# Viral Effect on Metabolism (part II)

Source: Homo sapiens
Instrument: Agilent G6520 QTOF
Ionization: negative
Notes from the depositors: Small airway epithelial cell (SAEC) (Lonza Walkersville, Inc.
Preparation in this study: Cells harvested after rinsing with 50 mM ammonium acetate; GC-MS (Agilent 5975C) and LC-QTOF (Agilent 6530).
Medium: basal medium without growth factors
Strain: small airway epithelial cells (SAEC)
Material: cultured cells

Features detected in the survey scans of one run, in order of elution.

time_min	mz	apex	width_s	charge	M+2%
0.16	307.008	1.1e3	9	-	-
0.20	156.947	8.4e2	6	-	-
0.26	220.066	1.0e3	10	-	-
0.26	344.990	8.2e2	12	-	-
0.28	194.059	9.0e2	22	-	-
0.28	244.984	8.2e2	13	-	-
0.28	156.951	8.0e2	6	-	-
0.30	352.036	1.0e3	55	-	-
0.31	133.000	9.9e2	6	-	-
0.33	186.977	8.7e2	10	-	-
0.35	344.984	1.1e3	27	-	-
0.36	176.983	9.1e2	33	-	-
0.40	262.077	9.3e2	6	-	-
0.41	365.109	8.8e2	27	-	-
0.45	271.011	8.3e2	8	-	-
0.45	196.997	8.0e2	15	-	-
0.46	234.050	1.0e3	43	-	-
0.48	250.035	8.1e2	10	-	-
0.50	248.049	1.4e3	22	-	-
0.50	607.384	8.2e2	19	-	-
0.51	386.816	8.6e2	51	-	-
0.53	248.054	1.3e3	15	-	-
0.53	234.997	7.5e2	4	-	-
0.55	138.017	9.5e2	9	-	-
0.55	448.260	7.6e2	11	-	-
0.55	312.989	7.4e2	8	-	-
0.56	447.271	1.0e3	33	-	-
0.56	217.003	7.7e2	75	-	-
0.60	325.184	1.6e3	71	-	-
0.60	292.891	9.7e2	82	-	-
0.63	257.239	7.6e2	59	-	-
0.65	307.012	1.4e3	40	-	-
0.65	176.981	1.0e3	19	-	-
0.66	174.959	8.7e2	11	-	-
0.68	347.011	1.1e3	36	-	-
0.68	286.045	8.1e2	7	-	-
0.70	194.936	1.4e3	8	-	-
0.70	254.220	9.8e2	9	-	-
0.70	807.991	8.2e2	68	-	-
0.70	279.233	7.9e2	30	-	-
0.71	581.369	8.2e2	20	-	-
0.73	210.922	1.1e3	5	-	-
0.73	291.101	9.8e2	13	-	-
0.76	365.108	1.0e3	18	-	-
0.76	263.103	7.7e2	17	-	-
0.80	580.961	7.6e2	18	-	-
0.81	285.270	7.8e2	6	-	-
0.81	114.927	7.4e2	37	-	-
0.83	271.006	1.0e3	6	-	-
0.83	292.887	7.7e2	10	-	-
0.83	383.123	7.5e2	12	-	-
0.86	174.959	9.3e2	8	-	-
0.86	419.241	7.9e2	20	-	-
0.88	984.987	1.1e3	10	-	-
0.88	276.050	8.3e2	16	-	-
0.90	327.013	1.4e3	11	-	-
0.90	344.985	1.1e3	25	-	-
0.91	286.103	1.6e3	13	-	-
0.93	262.073	1.2e3	59	-	-
0.95	210.927	1.1e3	18	-	-
0.95	285.266	7.4e2	7	-	-
0.96	194.935	1.2e3	13	-	-
0.96	212.073	9.8e2	15	-	-
0.96	383.116	8.8e2	13	-	-
0.98	312.986	9.4e2	45	-	-
1.00	194.904	8.4e2	12	-	-
1.00	156.951	8.2e2	15	-	-
1.01	352.856	9.7e2	57	-	-
1.03	347.011	1.2e3	51	-	-
1.06	248.052	1.2e3	32	-	-
1.06	580.961	7.4e2	41	1	-
1.11	307.014	8.9e2	5	-	-
1.11	366.050	8.2e2	36	-	-
1.13	234.047	1.0e3	27	-	-
1.15	174.955	1.2e3	46	-	-
1.15	288.908	8.8e2	30	-	-
1.16	339.199	1.0e3	33	-	-
1.18	255.027	1.6e3	26	-	-
1.18	354.856	9.3e2	10	-	-
1.18	271.014	9.2e2	6	-	-
1.18	344.992	9.0e2	8	-	-
1.18	530.964	8.0e2	74	-	-
1.20	235.043	8.4e2	12	-	-
1.23	234.050	9.7e2	12	-	-
1.23	194.055	9.7e2	23	-	-
1.23	448.256	8.6e2	7	-	-
1.25	307.009	1.3e3	34	-	-
1.26	430.973	1.4e3	29	-	-
1.28	145.033	7.6e2	14	-	-
1.28	407.280	7.4e2	11	-	-
1.30	215.035	1.6e3	71	-	-
1.30	176.984	1.1e3	46	-	-
1.30	279.231	8.3e2	18	-	-
1.31	286.912	1.3e3	25	-	-
1.33	194.935	1.3e3	28	-	-
1.33	390.813	7.4e2	54	-	-
1.35	444.971	1.6e3	49	-	-
1.35	327.014	1.4e3	15	-	-
1.35	316.061	8.0e2	17	-	-
1.35	297.027	7.6e2	13	-	-
